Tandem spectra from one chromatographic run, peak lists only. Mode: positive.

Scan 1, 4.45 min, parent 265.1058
137.0945, 33%;
202.1130, 14%;
243.0065, 20%;
265.1050, 100%

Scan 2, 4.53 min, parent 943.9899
217.1052, 12%;
223.9799, 9%;
345.1656, 4%;
454.9307, 9%;
480.4809, 6%;
564.6877, 7%;
578.7317, 7%;
602.3051, 8%;
627.2545, 3%;
860.0634, 8%;
884.1975, 7%;
900.0687, 6%;
943.9953, 100%

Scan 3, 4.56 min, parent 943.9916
239.0722, 9%;
273.0384, 13%;
367.1977, 8%;
453.9565, 10%;
529.0450, 12%;
588.8350, 13%;
610.0132, 9%;
749.2953, 4%;
777.0499, 8%;
816.4715, 4%;
943.9943, 100%

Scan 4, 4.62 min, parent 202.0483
201.0767, 21%;
202.0535, 100%

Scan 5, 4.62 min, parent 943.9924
355.2925, 3%;
384.2531, 8%;
433.9251, 5%;
476.9477, 6%;
479.0327, 5%;
551.1131, 3%;
585.3817, 4%;
658.9755, 2%;
807.0148, 3%;
825.8825, 3%;
901.9944, 7%;
938.4877, 4%;
943.9902, 100%

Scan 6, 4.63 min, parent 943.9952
167.9156, 8%;
316.9998, 4%;
393.9785, 6%;
403.1783, 5%;
422.3558, 5%;
482.8525, 5%;
515.0834, 6%;
583.3311, 4%;
610.8168, 4%;
810.2845, 5%;
840.7706, 3%;
902.0506, 5%;
942.3702, 6%;
944.0066, 100%

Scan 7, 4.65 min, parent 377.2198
125.8500, 10%;
319.1921, 13%;
328.9631, 10%;
342.8517, 9%;
355.1909, 9%;
375.2766, 4%;
377.2177, 100%

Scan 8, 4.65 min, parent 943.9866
327.0260, 19%;
393.0169, 13%;
424.4690, 15%;
461.2328, 13%;
511.1354, 19%;
519.2303, 6%;
527.0822, 7%;
541.0859, 21%;
617.4365, 11%;
696.9438, 14%;
745.2948, 12%;
901.9761, 9%;
918.0688, 5%;
921.0254, 14%;
943.9951, 100%

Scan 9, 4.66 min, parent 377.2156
231.1027, 68%;
264.8730, 54%;
289.7023, 25%;
294.1050, 34%;
296.9949, 61%;
314.2187, 31%;
319.2041, 46%;
372.0947, 100%

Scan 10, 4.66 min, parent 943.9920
268.0514, 10%;
567.0169, 8%;
674.6612, 12%;
687.0024, 10%;
708.9907, 6%;
717.3186, 6%;
790.0162, 9%;
887.1975, 13%;
889.9946, 7%;
943.9904, 100%

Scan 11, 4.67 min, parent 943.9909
231.1318, 8%;
242.9856, 4%;
272.1506, 4%;
304.8346, 5%;
329.8214, 5%;
356.9931, 5%;
450.9603, 3%;
514.2219, 4%;
533.2675, 4%;
565.1427, 5%;
627.1915, 4%;
632.0338, 5%;
669.1415, 4%;
786.9584, 7%;
790.9258, 8%;
874.1385, 6%;
922.0358, 4%;
943.9875, 100%

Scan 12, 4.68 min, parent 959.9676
109.0289, 28%;
152.9853, 22%;
185.1378, 7%;
278.0007, 15%;
319.9297, 13%;
354.2501, 20%;
545.9679, 16%;
674.9597, 11%;
789.9904, 24%;
902.0239, 16%;
939.2569, 4%;
957.8063, 19%;
957.9959, 48%;
959.9612, 100%

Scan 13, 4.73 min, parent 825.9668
245.8964, 13%;
249.8982, 6%;
250.9213, 8%;
265.8813, 6%;
265.9090, 8%;
336.9301, 6%;
368.9503, 8%;
418.9206, 7%;
447.9214, 12%;
449.9117, 5%;
559.9317, 9%;
582.9452, 8%;
653.9892, 6%;
675.9984, 9%;
690.9865, 7%;
695.9243, 5%;
777.9402, 12%;
825.9618, 100%

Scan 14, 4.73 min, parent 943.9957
174.1349, 13%;
203.1756, 9%;
313.2658, 9%;
339.0995, 9%;
413.3759, 8%;
423.3457, 9%;
424.3699, 13%;
442.3715, 18%;
510.0198, 11%;
599.4000, 8%;
606.4515, 13%;
635.4114, 24%;
719.6362, 8%;
731.4294, 8%;
763.5201, 8%;
772.6462, 8%;
799.4827, 8%;
943.9879, 100%

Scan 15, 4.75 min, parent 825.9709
104.0450, 7%;
176.9753, 9%;
224.0995, 10%;
256.9287, 7%;
266.8904, 7%;
304.9140, 9%;
307.9088, 10%;
347.9315, 8%;
365.9521, 7%;
469.9308, 10%;
526.7241, 7%;
580.8830, 6%;
584.8997, 7%;
693.9197, 16%;
696.9449, 8%;
757.1793, 10%;
764.0864, 13%;
825.9692, 100%

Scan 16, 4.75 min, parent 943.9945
159.0288, 8%;
264.8727, 8%;
339.0965, 3%;
350.2408, 9%;
351.2956, 4%;
431.2131, 5%;
607.9424, 5%;
629.1669, 7%;
675.9557, 6%;
709.0488, 4%;
766.5420, 4%;
789.3933, 12%;
848.8952, 6%;
908.9918, 7%;
944.0034, 100%

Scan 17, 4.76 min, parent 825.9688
245.0102, 9%;
245.8995, 10%;
263.8970, 9%;
264.8969, 13%;
265.9030, 8%;
330.8983, 10%;
466.6843, 12%;
467.9251, 10%;
478.7067, 12%;
487.7518, 11%;
532.8583, 9%;
579.9415, 12%;
581.8701, 10%;
581.9307, 18%;
689.0975, 9%;
693.9474, 9%;
808.8621, 10%;
825.9684, 100%

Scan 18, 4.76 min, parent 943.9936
186.0790, 12%;
216.8940, 9%;
229.1101, 10%;
244.1199, 10%;
331.7350, 5%;
351.1714, 6%;
402.8567, 17%;
405.3359, 9%;
413.0826, 10%;
435.1454, 11%;
454.9686, 9%;
502.1649, 10%;
510.6946, 8%;
901.9891, 7%;
931.1425, 3%;
943.9857, 100%

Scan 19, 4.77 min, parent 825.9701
200.0884, 9%;
212.0388, 12%;
229.9183, 9%;
245.9024, 24%;
247.9333, 9%;
263.9026, 9%;
268.8864, 8%;
274.8935, 7%;
308.9125, 11%;
327.9554, 7%;
335.9105, 8%;
348.9197, 7%;
563.9525, 7%;
693.8174, 7%;
703.9462, 7%;
805.0261, 9%;
823.0082, 7%;
825.9687, 100%

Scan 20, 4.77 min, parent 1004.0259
197.0824, 7%;
367.0405, 8%;
403.0193, 10%;
448.9129, 8%;
452.1266, 6%;
493.0453, 11%;
943.2688, 8%;
944.0026, 100%;
944.8682, 8%;
944.9537, 7%;
945.0001, 29%;
950.2452, 5%;
963.0093, 5%;
983.8451, 5%;
989.0462, 8%

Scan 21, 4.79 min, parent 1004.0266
84.9120, 8%;
225.1153, 5%;
345.2279, 5%;
499.9449, 4%;
532.7862, 6%;
926.7458, 4%;
943.9976, 100%;
944.1430, 4%;
944.9038, 5%;
944.9760, 16%;
977.4339, 8%

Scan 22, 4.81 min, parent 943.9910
143.9563, 2%;
265.0889, 5%;
299.0268, 5%;
309.1848, 4%;
468.1203, 8%;
482.7748, 6%;
564.6967, 4%;
617.1155, 10%;
735.0762, 8%;
739.9019, 3%;
790.8900, 6%;
870.3926, 6%;
879.3881, 3%;
888.1785, 6%;
931.2142, 6%;
943.9905, 100%

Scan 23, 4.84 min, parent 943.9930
319.9301, 7%;
326.1355, 7%;
335.0849, 7%;
379.8640, 3%;
464.0496, 4%;
468.8413, 8%;
499.8010, 4%;
587.7413, 5%;
639.3468, 5%;
709.6747, 3%;
943.9877, 100%

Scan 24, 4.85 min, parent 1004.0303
190.0582, 6%;
251.1562, 9%;
312.1794, 8%;
337.2110, 10%;
338.0832, 10%;
457.1419, 11%;
486.7893, 9%;
490.8582, 7%;
510.8586, 11%;
586.2880, 9%;
680.9625, 8%;
701.0507, 8%;
798.2614, 9%;
890.7941, 6%;
943.9002, 36%;
943.9874, 100%;
944.9884, 31%;
1001.9796, 12%

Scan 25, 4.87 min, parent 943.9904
155.0704, 21%;
189.0531, 5%;
254.9230, 6%;
268.8850, 11%;
286.9961, 9%;
363.9555, 9%;
546.9962, 6%;
551.4813, 4%;
601.9219, 6%;
852.8234, 5%;
902.0016, 14%;
922.0339, 6%;
929.1196, 3%;
943.9910, 100%

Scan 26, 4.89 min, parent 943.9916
194.1121, 6%;
220.9333, 11%;
285.0928, 4%;
311.1697, 12%;
434.8103, 5%;
487.2772, 6%;
576.9501, 8%;
661.2700, 12%;
753.5863, 6%;
796.4502, 12%;
803.7910, 6%;
827.1569, 6%;
839.5013, 6%;
881.9246, 5%;
901.1281, 5%;
907.9169, 6%;
928.4647, 9%;
943.9941, 100%

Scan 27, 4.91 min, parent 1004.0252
155.0742, 14%;
262.9554, 7%;
383.2328, 8%;
403.1628, 9%;
417.1915, 12%;
436.9439, 12%;
487.6942, 8%;
504.7718, 8%;
550.1673, 18%;
663.8198, 8%;
683.8983, 11%;
748.9858, 7%;
943.8694, 13%;
943.9908, 100%;
944.6263, 9%;
945.0089, 22%;
945.9250, 10%;
946.0254, 9%

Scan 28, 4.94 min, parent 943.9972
392.8071, 7%;
417.7882, 5%;
421.3488, 7%;
533.0262, 11%;
756.0967, 7%;
829.3796, 6%;
886.7880, 4%;
941.0098, 6%;
943.9933, 100%

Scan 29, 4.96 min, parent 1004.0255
244.9697, 4%;
333.1664, 8%;
381.1648, 8%;
395.2292, 6%;
504.1998, 8%;
548.7322, 7%;
576.3062, 5%;
702.5813, 11%;
739.9926, 8%;
789.9938, 10%;
811.9611, 6%;
873.0628, 8%;
943.8240, 15%;
943.9911, 100%;
945.0090, 20%;
946.0136, 16%;
985.0175, 5%;
987.6088, 5%

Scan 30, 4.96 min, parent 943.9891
755.0584, 4%;
825.8048, 11%;
838.0504, 4%;
838.9232, 7%;
943.9924, 100%

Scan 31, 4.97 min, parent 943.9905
292.9925, 12%;
317.1617, 9%;
379.0080, 13%;
449.0143, 4%;
534.7731, 11%;
537.2946, 7%;
545.9499, 5%;
599.1581, 7%;
674.9296, 10%;
681.0152, 4%;
753.0471, 7%;
783.8557, 10%;
894.8523, 8%;
903.8355, 4%;
943.9866, 100%

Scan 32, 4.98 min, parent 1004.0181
304.1361, 8%;
361.9160, 10%;
387.2724, 6%;
443.9511, 10%;
445.1096, 9%;
565.9549, 6%;
621.9296, 12%;
734.9231, 14%;
848.8638, 9%;
943.9969, 100%;
944.2414, 11%;
945.0012, 31%;
945.9564, 11%

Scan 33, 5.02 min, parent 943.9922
130.1021, 6%;
136.8835, 5%;
142.0520, 9%;
168.9711, 2%;
199.0943, 5%;
345.1776, 4%;
579.0610, 3%;
618.1128, 3%;
660.3968, 5%;
664.3296, 2%;
797.2003, 5%;
939.5359, 4%;
943.9816, 100%

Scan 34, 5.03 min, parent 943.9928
250.9894, 8%;
281.1103, 9%;
303.1044, 5%;
404.7804, 8%;
470.1685, 4%;
482.7283, 8%;
523.4797, 6%;
658.2501, 4%;
686.6807, 5%;
740.1263, 6%;
808.9948, 8%;
857.9695, 5%;
896.9067, 6%;
943.9943, 100%

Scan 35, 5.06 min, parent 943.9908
332.2905, 4%;
334.9476, 4%;
653.9241, 4%;
671.0068, 4%;
697.7335, 10%;
714.1694, 7%;
820.7216, 2%;
829.1450, 4%;
838.9485, 6%;
888.8197, 15%;
943.9904, 100%

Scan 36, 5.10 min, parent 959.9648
155.0735, 12%;
229.9099, 9%;
249.0049, 12%;
269.0090, 16%;
342.9676, 10%;
370.9676, 15%;
373.2704, 19%;
487.0056, 13%;
494.7273, 10%;
566.9799, 14%;
688.8201, 11%;
723.9333, 9%;
747.8560, 10%;
901.9608, 8%;
957.6370, 8%;
957.9038, 6%;
957.9818, 17%;
959.9771, 100%

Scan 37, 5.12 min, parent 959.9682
249.0042, 15%;
260.8516, 11%;
335.9091, 16%;
369.7531, 19%;
433.8867, 28%;
569.0007, 18%;
574.7429, 14%;
593.0275, 11%;
597.0743, 14%;
599.0109, 14%;
773.0826, 7%;
790.0156, 13%;
847.9066, 12%;
900.8951, 11%;
957.9687, 27%;
959.9619, 100%

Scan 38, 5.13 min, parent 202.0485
178.9778, 12%;
198.0018, 17%;
202.0490, 100%

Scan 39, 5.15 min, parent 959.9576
178.8414, 18%;
201.0216, 32%;
256.9068, 20%;
289.0236, 21%;
300.3409, 8%;
301.1102, 23%;
384.7317, 7%;
476.7465, 19%;
579.9424, 11%;
621.9128, 17%;
825.9675, 12%;
883.1716, 13%;
941.4852, 16%;
957.0099, 16%;
957.5279, 22%;
957.7498, 9%;
958.0020, 64%;
959.9647, 100%

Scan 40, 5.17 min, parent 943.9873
183.0872, 5%;
205.0846, 9%;
206.9698, 7%;
265.9383, 8%;
287.1361, 5%;
326.0730, 7%;
330.7418, 5%;
357.4382, 13%;
363.1372, 9%;
400.2099, 6%;
474.1405, 9%;
577.8190, 9%;
605.8757, 3%;
805.1218, 7%;
821.0443, 5%;
836.9206, 10%;
943.9991, 100%

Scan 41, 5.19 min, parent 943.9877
371.1046, 7%;
389.8818, 10%;
519.0788, 9%;
636.6473, 9%;
940.1124, 5%;
941.0551, 10%;
943.9998, 100%

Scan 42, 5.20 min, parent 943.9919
201.1221, 15%;
368.6877, 6%;
416.2263, 15%;
425.9467, 6%;
437.2083, 16%;
438.2007, 11%;
523.0855, 8%;
545.9650, 4%;
696.6357, 14%;
883.9556, 6%;
901.8978, 12%;
943.9990, 100%

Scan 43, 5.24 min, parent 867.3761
438.2015, 5%;
453.1674, 100%;
454.1680, 26%;
455.1660, 16%

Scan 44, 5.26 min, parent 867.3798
453.0952, 13%;
453.1675, 100%;
454.1401, 7%;
454.1736, 22%

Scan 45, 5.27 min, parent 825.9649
229.9103, 14%;
245.8917, 19%;
299.9352, 19%;
305.9169, 14%;
313.8976, 14%;
333.9192, 18%;
355.9116, 17%;
357.1756, 15%;
358.8884, 18%;
360.8707, 22%;
377.9251, 17%;
437.1982, 19%;
447.9216, 15%;
581.9102, 17%;
581.9460, 22%;
693.9423, 21%;
800.0091, 18%;
825.9730, 100%

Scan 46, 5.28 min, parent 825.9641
178.9736, 7%;
245.8924, 8%;
286.9400, 8%;
302.8227, 6%;
319.9329, 7%;
342.9078, 7%;
356.9202, 8%;
358.9026, 9%;
365.1359, 6%;
401.9230, 6%;
437.2068, 11%;
471.9267, 6%;
476.2679, 6%;
539.9135, 10%;
581.9230, 7%;
693.9343, 7%;
805.9408, 7%;
825.9732, 100%

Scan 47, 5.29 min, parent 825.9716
165.0098, 14%;
198.9328, 19%;
245.8923, 14%;
261.9048, 18%;
268.8744, 14%;
272.8997, 14%;
336.8847, 18%;
352.7691, 13%;
365.9498, 17%;
484.9789, 18%;
564.9297, 18%;
693.9498, 22%;
695.9597, 22%;
745.0480, 14%;
747.0075, 14%;
780.6160, 15%;
789.9853, 16%;
825.9667, 100%

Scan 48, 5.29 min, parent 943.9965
240.9127, 4%;
337.1041, 6%;
345.1581, 6%;
530.9824, 3%;
550.8172, 5%;
577.1159, 5%;
642.0513, 5%;
644.8715, 4%;
840.2379, 4%;
859.9177, 9%;
917.9258, 4%;
943.9934, 100%

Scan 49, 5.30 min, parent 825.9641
113.9436, 41%;
190.9937, 45%;
213.1548, 39%;
228.9039, 80%;
232.9188, 36%;
245.9008, 33%;
335.9104, 50%;
337.9016, 100%;
409.9113, 34%;
437.1872, 50%;
445.0973, 32%;
467.9144, 37%;
469.9350, 38%;
485.9137, 37%;
583.9321, 33%;
609.1346, 50%;
693.9504, 63%;
822.7523, 42%

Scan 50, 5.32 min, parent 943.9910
161.0585, 8%;
164.9336, 7%;
232.9227, 9%;
338.2389, 6%;
340.8784, 6%;
355.0712, 4%;
549.0426, 8%;
661.0298, 5%;
726.9470, 7%;
732.8472, 5%;
842.0881, 6%;
944.0009, 100%

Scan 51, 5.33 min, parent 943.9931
142.0589, 6%;
247.9255, 9%;
342.7813, 6%;
383.9025, 5%;
519.9053, 7%;
525.1954, 7%;
541.2912, 6%;
545.9654, 6%;
579.2035, 4%;
640.9133, 6%;
695.7649, 6%;
746.4941, 3%;
789.0495, 10%;
882.7554, 3%;
932.9052, 10%;
941.3427, 3%;
943.9866, 100%

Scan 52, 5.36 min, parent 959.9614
321.9161, 8%;
424.9709, 7%;
467.0676, 16%;
546.9634, 8%;
565.9467, 13%;
657.1120, 7%;
657.9666, 16%;
896.2532, 7%;
957.9474, 4%;
958.0031, 19%;
959.9554, 100%

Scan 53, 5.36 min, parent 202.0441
160.9630, 36%;
164.9335, 100%;
177.9710, 76%;
177.9847, 100%;
178.9716, 35%

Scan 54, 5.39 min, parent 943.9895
395.1938, 9%;
523.0502, 10%;
624.2346, 3%;
640.0240, 8%;
713.1322, 8%;
763.0366, 9%;
787.9839, 7%;
831.9825, 6%;
943.9883, 100%

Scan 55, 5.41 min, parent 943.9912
186.9011, 4%;
303.0791, 6%;
461.1758, 9%;
478.7525, 10%;
572.8127, 12%;
614.7389, 14%;
767.4769, 4%;
847.9662, 3%;
849.0147, 3%;
902.8725, 7%;
944.0027, 100%

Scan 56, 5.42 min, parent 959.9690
148.0045, 24%;
157.0880, 18%;
318.8307, 18%;
356.8897, 16%;
509.8999, 13%;
571.9443, 14%;
623.5612, 6%;
638.6940, 9%;
685.9688, 13%;
708.8090, 15%;
715.9388, 6%;
901.9763, 8%;
919.9617, 15%;
957.9353, 7%;
957.9995, 62%;
959.9658, 100%

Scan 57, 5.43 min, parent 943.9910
228.1644, 9%;
321.8866, 5%;
565.9514, 5%;
675.9966, 5%;
729.6364, 8%;
760.0798, 13%;
809.0153, 6%;
822.3353, 10%;
878.9750, 5%;
905.1106, 5%;
943.9976, 100%

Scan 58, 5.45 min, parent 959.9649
287.9254, 51%;
349.7403, 16%;
354.8689, 60%;
395.2121, 47%;
395.8659, 80%;
448.7148, 19%;
508.8017, 43%;
519.2924, 100%;
580.7138, 36%;
611.2510, 74%;
624.8815, 57%;
790.0269, 60%;
905.7928, 34%;
957.8697, 51%;
957.9343, 47%;
958.0102, 53%

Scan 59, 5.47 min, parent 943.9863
129.0675, 19%;
672.9635, 6%;
858.0447, 9%;
896.9803, 7%;
908.8729, 13%;
930.2310, 3%;
941.8439, 5%;
941.9464, 4%;
943.9944, 100%

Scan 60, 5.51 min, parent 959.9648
296.7948, 10%;
531.1953, 16%;
581.9480, 10%;
651.1956, 7%;
694.9506, 13%;
825.9752, 11%;
839.3818, 5%;
850.8051, 21%;
877.8651, 9%;
917.9654, 7%;
920.0586, 4%;
957.9381, 8%;
958.0294, 35%;
959.9778, 100%

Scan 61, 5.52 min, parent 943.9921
256.1267, 5%;
336.9743, 9%;
524.2757, 2%;
676.1706, 5%;
714.4389, 4%;
719.8309, 2%;
726.1486, 5%;
778.1877, 5%;
862.7606, 3%;
868.9966, 5%;
869.1808, 4%;
884.9861, 5%;
893.8831, 6%;
904.0051, 6%;
905.0093, 3%;
911.3123, 3%;
943.9952, 100%

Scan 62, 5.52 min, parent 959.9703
196.8780, 15%;
267.1192, 17%;
427.1781, 19%;
496.9945, 20%;
590.7839, 19%;
600.9600, 15%;
707.9614, 9%;
742.9589, 11%;
765.6005, 10%;
789.9798, 16%;
825.9741, 14%;
826.0194, 12%;
836.1705, 15%;
899.1288, 13%;
957.8333, 15%;
957.9962, 46%;
959.9825, 100%

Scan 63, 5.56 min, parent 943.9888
275.0623, 8%;
473.1472, 7%;
477.7280, 6%;
624.4089, 9%;
632.1191, 5%;
883.8395, 2%;
928.3193, 4%;
941.1671, 5%;
943.9912, 100%

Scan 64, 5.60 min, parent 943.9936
239.0148, 7%;
339.2122, 5%;
440.0550, 8%;
660.2714, 6%;
807.9683, 7%;
898.8786, 3%;
941.5156, 2%;
943.9937, 100%

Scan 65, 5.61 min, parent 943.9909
151.0524, 13%;
217.0977, 10%;
309.1381, 3%;
343.2203, 10%;
560.8622, 8%;
626.9957, 5%;
684.6902, 7%;
733.1822, 6%;
748.9973, 7%;
824.1547, 7%;
882.5679, 4%;
903.8628, 6%;
921.0398, 6%;
943.9919, 100%

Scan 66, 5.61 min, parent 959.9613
465.8663, 6%;
559.9426, 5%;
628.3438, 20%;
729.0060, 5%;
800.7178, 6%;
870.6458, 6%;
915.8583, 10%;
923.9659, 6%;
940.3459, 13%;
958.0021, 29%;
959.9738, 100%

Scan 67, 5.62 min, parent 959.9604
198.9849, 90%;
212.9652, 61%;
225.0770, 43%;
328.0233, 58%;
367.4402, 48%;
498.4867, 88%;
525.0165, 49%;
566.9734, 41%;
673.0904, 70%;
744.9300, 75%;
826.9865, 36%;
898.8970, 29%;
901.5892, 100%;
921.0559, 33%;
958.0027, 46%

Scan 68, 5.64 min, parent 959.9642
370.8884, 8%;
403.1322, 9%;
451.1725, 7%;
489.9218, 15%;
519.0182, 11%;
563.1658, 5%;
713.9410, 9%;
736.9254, 4%;
828.0336, 6%;
879.1056, 10%;
901.6398, 5%;
941.4383, 7%;
957.9111, 4%;
957.9953, 30%;
959.9651, 100%

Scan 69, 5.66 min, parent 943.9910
215.0726, 15%;
244.8698, 10%;
286.9171, 11%;
356.7982, 10%;
450.7472, 10%;
540.8072, 5%;
656.0104, 10%;
895.2222, 5%;
941.6409, 8%;
943.9833, 100%

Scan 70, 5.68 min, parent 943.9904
238.9989, 5%;
271.0602, 14%;
313.1218, 17%;
314.7873, 8%;
329.0630, 19%;
642.0191, 11%;
857.0077, 10%;
886.9382, 19%;
902.0223, 11%;
928.9901, 21%;
943.9966, 100%

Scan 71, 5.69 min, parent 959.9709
185.0486, 10%;
272.9401, 16%;
333.2093, 8%;
370.0037, 8%;
499.6618, 9%;
527.1292, 8%;
545.9142, 9%;
555.9976, 14%;
624.6147, 8%;
635.0649, 13%;
671.1561, 9%;
711.9675, 21%;
738.8652, 20%;
825.9679, 8%;
891.7177, 11%;
915.9374, 8%;
957.9942, 27%;
959.9630, 100%

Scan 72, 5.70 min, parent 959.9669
250.9061, 65%;
272.9466, 57%;
359.8063, 36%;
390.2171, 47%;
436.2226, 62%;
449.9168, 37%;
450.2492, 22%;
454.9401, 78%;
494.7928, 36%;
538.9545, 44%;
588.0110, 33%;
860.9851, 28%;
865.0713, 28%;
898.0262, 81%;
903.5482, 39%;
922.9658, 47%;
923.2864, 29%;
957.9833, 100%

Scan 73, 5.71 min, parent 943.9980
175.0255, 10%;
265.1357, 10%;
453.8641, 13%;
510.6949, 10%;
652.9995, 17%;
661.0168, 21%;
668.5428, 5%;
831.7537, 3%;
882.7438, 3%;
907.0868, 4%;
943.9872, 100%

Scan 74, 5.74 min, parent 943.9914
229.9318, 12%;
288.1153, 11%;
368.2399, 11%;
412.8094, 6%;
441.6790, 9%;
717.0504, 10%;
793.6214, 17%;
858.0391, 7%;
913.1484, 10%;
921.0967, 8%;
943.9814, 100%

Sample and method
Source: Staphylococcus aureus
MS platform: maXis
Clinical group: atopic dermatitis
Extract: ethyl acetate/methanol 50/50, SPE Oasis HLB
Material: bacterial isolate extract
Data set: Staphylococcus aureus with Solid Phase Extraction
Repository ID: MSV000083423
